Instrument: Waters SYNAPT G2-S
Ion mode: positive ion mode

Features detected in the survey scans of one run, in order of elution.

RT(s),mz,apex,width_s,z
845,144.066,2.8e2,8,-
845,769.601,2.8e2,2,-
845,818.610,2.7e2,2,-
845,371.328,2.6e2,4,-
845,455.345,2.5e2,3,-
845,685.554,5.3e2,8,-
845,632.628,4.4e2,17,-
845,491.371,4.0e2,3,-
845,126.055,3.3e2,10,-
845,819.645,3.0e2,3,-
845,366.141,2.9e2,6,-
845,971.675,2.8e2,2,-
845,813.622,2.7e2,6,-
845,758.908,2.4e2,3,-
845,750.927,4.5e2,10,-
845,817.583,4.5e2,13,-
845,941.710,4.3e2,8,-
845,827.637,3.3e2,5,-
845,960.739,2.8e2,2,-
845,953.705,2.8e2,4,-
845,809.587,2.8e2,5,-
845,831.553,2.8e2,6,-
845,887.733,2.7e2,2,-
845,605.482,2.6e2,2,-
845,329.245,2.5e2,2,-
845,479.373,2.5e2,5,-
845,744.429,2.3e2,4,-
845,913.749,5.4e2,8,1
845,935.730,4.8e2,5,-
845,923.700,3.8e2,9,-
845,571.463,3.6e2,7,-
845,930.709,3.2e2,6,-
845,687.569,3.0e2,5,-
845,659.515,2.7e2,5,-
845,399.324,2.6e2,8,-
846,887.561,5.1e2,4,-
846,780.678,5.0e2,1,-
846,618.626,4.1e2,6,-
846,385.238,4.0e2,11,-
846,327.234,4.0e2,18,-
846,843.614,2.8e2,5,-
846,675.520,2.8e2,2,-
846,640.589,2.4e2,3,-
846,783.574,5.1e2,6,-
846,955.676,4.5e2,4,-
846,931.750,4.2e2,8,-
846,939.695,4.0e2,5,-
846,959.718,3.9e2,6,-
846,666.635,3.0e2,4,-
846,961.734,3.0e2,5,-
846,311.296,2.9e2,2,-
846,789.585,2.8e2,8,-
846,984.715,2.7e2,2,1
846,633.501,2.6e2,6,-
846,399.248,2.3e2,5,-
846,204.087,5.3e2,20,-
846,999.709,3.0e2,7,-
846,549.416,2.4e2,4,-
847,443.335,5.1e2,9,-
847,799.565,3.9e2,6,-
847,784.669,3.2e2,6,-
847,767.640,3.0e2,4,-
847,871.741,2.9e2,5,-
849,944.697,2.9e2,8,-
849,780.671,5.2e2,6,1
849,615.486,4.8e2,5,-
849,605.476,4.7e2,8,-
849,774.921,3.6e2,4,-
849,343.295,3.2e2,8,-
849,762.591,2.9e2,5,-
849,886.704,2.7e2,4,-
849,523.473,2.7e2,6,-
849,845.607,2.4e2,6,-
849,663.450,2.4e2,6,-
849,590.486,2.3e2,5,-
849,768.664,5.2e2,8,-
849,570.457,4.5e2,5,-
849,748.420,4.1e2,6,-
849,631.486,3.6e2,5,-
849,956.720,3.5e2,6,-
849,945.719,3.3e2,4,-
849,717.551,3.2e2,4,-
849,853.637,3.0e2,2,-
849,329.317,2.9e2,5,-
849,740.642,2.8e2,4,-
849,764.438,2.5e2,4,-
849,946.788,2.4e2,4,-
849,887.585,2.4e2,4,-
850,256.264,4.8e2,10,-
850,884.706,4.7e2,16,-
850,910.708,4.6e2,5,-
850,703.539,2.8e2,2,-
850,839.628,2.6e2,6,-
850,853.722,2.3e2,5,-
850,761.588,5.0e2,12,-
850,923.690,4.8e2,8,-
850,762.923,4.6e2,13,-
850,419.317,3.9e2,3,-
850,124.965,3.8e2,18,-
850,629.548,3.5e2,13,-
850,887.720,3.2e2,7,-
850,626.373,3.2e2,2,-
850,327.235,3.0e2,2,-
850,931.719,2.9e2,4,-
850,724.612,2.8e2,2,-
850,775.932,2.8e2,7,-
850,844.594,2.7e2,6,-
850,801.621,2.7e2,3,-
850,689.525,2.6e2,3,-
850,354.235,2.6e2,3,-
850,616.499,2.4e2,5,-
850,453.355,2.4e2,2,-
850,935.720,4.4e2,4,-
850,817.571,4.2e2,6,-
850,759.408,3.8e2,2,-
850,370.355,3.4e2,3,-
850,957.708,2.8e2,7,1
850,926.681,2.6e2,6,-
850,199.181,2.5e2,3,-
851,772.616,4.9e2,4,-
851,647.488,3.6e2,5,-
851,366.140,3.2e2,3,-
851,584.472,3.1e2,6,-
851,167.034,2.8e2,4,-
851,640.625,2.7e2,3,-
851,167.155,2.5e2,5,-
851,913.581,2.4e2,5,-
851,591.497,4.7e2,11,-
851,691.511,4.6e2,10,-
851,959.694,3.5e2,10,-
851,989.693,2.5e2,2,-
851,825.632,2.4e2,6,-
851,656.532,2.3e2,5,-
851,632.569,5.3e2,7,-
851,925.714,4.8e2,7,-
851,985.737,4.5e2,4,-
851,619.622,4.0e2,11,-
851,761.572,3.3e2,2,-
851,788.583,3.0e2,3,-
851,339.290,2.8e2,12,-
851,787.623,2.3e2,4,-
851,617.512,5.0e2,13,-
851,993.742,4.4e2,5,-
851,953.754,3.8e2,4,-
851,570.463,3.8e2,3,-
851,469.355,3.3e2,3,-
851,126.055,3.2e2,4,-
851,497.396,3.1e2,2,-
851,988.676,2.4e2,5,-
852,367.336,4.7e2,40,-
852,313.275,4.5e2,6,-
852,1158.803,4.0e2,1,-
852,657.580,4.0e2,7,-
852,785.582,3.9e2,2,-
852,901.714,3.8e2,5,-
852,839.636,3.2e2,5,-
852,971.734,3.2e2,2,-
852,975.698,3.2e2,6,-
852,971.651,2.4e2,3,-
852,703.551,4.6e2,4,-
852,368.425,2.9e2,8,-
852,991.712,2.8e2,4,-
852,319.225,2.7e2,2,-
852,931.755,2.7e2,1,-
852,957.738,2.6e2,4,-
852,580.534,2.6e2,3,-
852,750.933,4.4e2,5,2
852,959.714,3.9e2,1,-
852,658.504,3.5e2,5,-
852,661.465,3.5e2,2,-
852,973.695,3.4e2,6,-
852,597.491,3.4e2,2,-
852,946.778,3.2e2,3,-
852,928.733,5.3e2,1,-
852,604.538,5.2e2,2,-
852,808.666,4.9e2,10,-
852,951.715,4.8e2,15,-
852,959.731,4.7e2,6,-
852,967.717,4.4e2,10,-
852,801.588,4.3e2,10,-
852,549.487,4.2e2,8,-
852,813.592,3.9e2,4,-
852,855.582,3.8e2,2,-
852,899.692,3.4e2,9,-
852,738.940,3.0e2,2,-
852,745.591,2.7e2,3,-
853,747.918,5.0e2,4,2
853,939.692,4.7e2,1,-
853,606.606,4.0e2,5,-
853,783.611,3.9e2,1,-
853,774.926,3.9e2,6,-
853,327.235,3.6e2,8,-
853,957.696,3.6e2,5,-
853,523.471,3.2e2,4,-
853,341.090,3.1e2,2,-
853,833.559,3.0e2,2,-
853,904.724,2.8e2,1,-
853,170.130,2.8e2,2,-
853,685.558,5.4e2,4,-
853,942.707,5.1e2,3,-
